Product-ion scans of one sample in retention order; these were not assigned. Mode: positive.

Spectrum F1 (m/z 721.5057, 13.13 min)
VERY STRONG (50-100%):
184.073
MEDIUM (5-20%):
495.269; 551.331; 607.389; 663.451; 685.438
WEAK (0-5%):
185.077; 542.492; 552.327; 681.476

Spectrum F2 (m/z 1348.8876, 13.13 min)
VERY STRONG (50-100%):
685.433
STRONG (20-50%):
686.438
MEDIUM (5-20%):
664.459; 687.442; 1348.887

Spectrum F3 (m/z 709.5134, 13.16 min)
VERY STRONG (50-100%):
184.073; 551.329; 607.391; 663.455
STRONG (20-50%):
495.266; 552.332; 608.394; 664.460
MEDIUM (5-20%):
185.075; 496.271; 609.398; 665.466; 706.533
WEAK (0-5%):
439.199

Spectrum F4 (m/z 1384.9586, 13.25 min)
VERY STRONG (50-100%):
720.588; 721.506; 722.511
STRONG (20-50%):
718.574; 721.592; 723.506; 725.549
MEDIUM (5-20%):
184.075; 719.576; 722.582; 724.512; 726.562; 728.521; 742.572; 808.575
WEAK (0-5%):
337.270

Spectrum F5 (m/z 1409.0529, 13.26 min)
VERY STRONG (50-100%):
746.604
STRONG (20-50%):
184.074; 743.573; 747.605; 748.615
MEDIUM (5-20%):
703.567; 704.583; 741.576; 742.570; 744.584; 745.601; 749.617
WEAK (0-5%):
706.534; 766.565

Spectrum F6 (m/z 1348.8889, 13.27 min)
VERY STRONG (50-100%):
685.433
STRONG (20-50%):
663.450; 664.454; 686.435
MEDIUM (5-20%):
665.457; 666.465; 687.434; 1348.883

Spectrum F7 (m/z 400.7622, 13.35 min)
VERY STRONG (50-100%):
184.073; 256.001
STRONG (20-50%):
237.986; 274.015; 388.251
MEDIUM (5-20%):
104.105; 125.000; 146.118; 184.040; 189.009; 193.154; 197.051; 222.047; 251.965; 254.015; 261.092; 264.270; 276.002; 283.096; 283.229; 284.135; 300.155; 309.157; 312.025; 313.207; 331.217; 335.168; 336.186; 337.173; 339.216; 340.220; 349.214; 351.156; 355.192; 358.234; 380.762

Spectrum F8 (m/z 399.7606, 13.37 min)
VERY STRONG (50-100%):
184.076; 256.003
STRONG (20-50%):
86.096; 237.989; 274.010; 337.187; 353.180; 355.182; 368.347; 370.242; 379.248
MEDIUM (5-20%):
81.068; 121.102; 213.957; 214.939; 217.043; 226.939; 232.952; 246.031; 264.263; 265.144; 270.110; 301.156; 311.292; 319.162; 331.213; 333.153; 342.209; 345.200; 347.188; 357.226; 369.347; 371.249; 379.276; 379.751; 388.749

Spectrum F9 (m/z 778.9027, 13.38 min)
VERY STRONG (50-100%):
184.072
STRONG (20-50%):
361.273; 389.305; 633.355; 633.855; 775.635; 776.641
MEDIUM (5-20%):
185.079; 362.281; 366.134; 387.291; 388.294; 390.308; 392.291; 418.314; 520.509; 624.343; 634.354; 637.555; 638.560; 639.567; 640.576; 641.581; 695.187; 769.896; 778.905
WEAK (0-5%):
264.272; 420.326

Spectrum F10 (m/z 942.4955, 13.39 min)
VERY STRONG (50-100%):
366.138
STRONG (20-50%):
292.101; 367.135; 520.505; 657.235
MEDIUM (5-20%):
168.066; 204.087; 274.090; 454.167; 521.502; 528.195; 529.635; 538.518; 569.224; 602.605; 603.601; 658.231; 659.610; 663.451; 682.564; 690.235; 699.462; 701.489; 731.277; 844.620; 845.618; 862.606; 933.499; 942.492
WEAK (0-5%):
186.078; 203.107; 357.669; 604.600; 605.546; 822.765; 863.630

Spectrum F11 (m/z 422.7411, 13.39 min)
VERY STRONG (50-100%):
333.147; 335.165; 339.223; 353.174; 355.194
STRONG (20-50%):
86.096; 163.014; 181.157; 184.074; 203.027; 205.014; 213.959; 216.977; 256.003; 269.132; 285.067; 312.034; 329.172; 331.045; 331.225; 332.214; 336.167; 337.180; 343.191; 351.152; 356.195; 357.225; 358.230; 361.211; 373.077; 414.258
MEDIUM (5-20%):
94.077; 280.136; 321.155; 324.243; 362.191

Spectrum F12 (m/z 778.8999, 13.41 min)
VERY STRONG (50-100%):
184.072; 633.355
STRONG (20-50%):
361.270; 387.281; 389.301; 633.856; 639.573; 775.638; 776.653
MEDIUM (5-20%):
161.133; 185.077; 186.081; 362.272; 366.140; 385.277; 390.310; 392.289; 416.287; 418.305; 512.315; 520.509; 521.504; 591.546; 624.357; 624.852; 634.854; 635.540; 637.556; 640.570; 695.185; 696.173; 769.889; 770.401; 774.628; 776.554; 778.903

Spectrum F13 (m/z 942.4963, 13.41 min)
VERY STRONG (50-100%):
366.138; 657.238
STRONG (20-50%):
292.103; 520.506
MEDIUM (5-20%):
168.063; 204.083; 274.095; 293.106; 367.137; 454.151; 521.506; 528.186; 538.518; 539.519; 569.217; 570.216; 658.234; 659.238; 700.573; 731.276; 736.883; 767.178; 779.427; 844.622; 862.613; 875.307; 876.299; 888.562
WEAK (0-5%):
358.155; 496.150; 571.217; 757.412; 780.433; 801.383; 831.110; 857.325

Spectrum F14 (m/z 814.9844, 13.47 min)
VERY STRONG (50-100%):
184.072
MEDIUM (5-20%):
185.078; 274.089; 292.101; 366.137; 627.533; 631.559; 812.608
WEAK (0-5%):
367.146; 605.531; 628.533

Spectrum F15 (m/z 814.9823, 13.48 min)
VERY STRONG (50-100%):
184.072
MEDIUM (5-20%):
138.054; 168.065; 184.114; 204.088; 264.267; 274.093; 292.104; 366.140; 627.533; 628.532; 630.614; 812.613
WEAK (0-5%):
367.146; 799.457; 811.610

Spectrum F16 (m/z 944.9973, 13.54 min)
VERY STRONG (50-100%):
204.089; 366.141; 945.000
STRONG (20-50%):
274.095; 292.097; 342.205; 497.171; 521.526; 657.236; 659.234; 736.279; 780.429; 793.653; 844.622
MEDIUM (5-20%):
144.067; 168.066; 520.512; 605.550; 613.830; 637.223; 641.834; 656.583; 690.234; 701.473; 722.229; 775.320; 791.612; 798.417; 800.964; 811.925; 826.915; 837.879; 852.282; 887.806; 905.807; 912.990

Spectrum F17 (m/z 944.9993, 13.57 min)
VERY STRONG (50-100%):
366.136; 944.990
STRONG (20-50%):
97.107; 138.054; 186.082; 204.088; 215.142; 236.231; 264.138; 274.100; 310.145; 321.711; 359.179; 361.179; 396.213; 476.803; 520.502; 521.515; 548.466; 635.347; 652.560; 655.243; 663.303; 666.504; 686.576; 686.835; 705.044; 728.569; 756.862; 783.618; 796.681; 882.794; 884.456
MEDIUM (5-20%):
329.059; 802.599; 878.546

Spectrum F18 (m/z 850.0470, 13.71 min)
VERY STRONG (50-100%):
807.993
MEDIUM (5-20%):
86.098; 158.960; 175.041; 203.106; 286.151; 295.214; 336.940; 348.946; 572.381; 578.408; 598.843; 605.524; 620.842; 620.888; 633.818; 633.942; 642.285; 647.772; 653.331; 665.693; 692.703; 747.677; 748.874; 809.000; 809.993; 850.054
WEAK (0-5%):
239.092; 282.859; 377.059; 530.198; 555.938; 609.791; 681.185; 682.828; 696.852

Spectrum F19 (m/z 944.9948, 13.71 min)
VERY STRONG (50-100%):
944.992
STRONG (20-50%):
303.231; 434.168; 726.800
MEDIUM (5-20%):
134.999; 267.123; 274.087; 366.133; 458.949; 520.468; 562.873; 577.216; 606.855; 615.313; 645.812; 658.529; 688.601; 701.924; 734.848; 748.711; 759.246; 770.740; 772.775; 812.647; 851.391; 889.025; 897.143

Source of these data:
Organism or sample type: Homo sapiens
Mass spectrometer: maXis
Study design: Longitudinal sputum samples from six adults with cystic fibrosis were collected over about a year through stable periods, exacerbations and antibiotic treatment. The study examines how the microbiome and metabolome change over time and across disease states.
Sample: method: Bruker maXis Impact II, C18 reversed-phase LC-MS/MS; clinical group: cystic fibrosis; material: sputum; extract: ethyl acetate and methanol
Study: Longitudinal CF Sputum Samples
Accession: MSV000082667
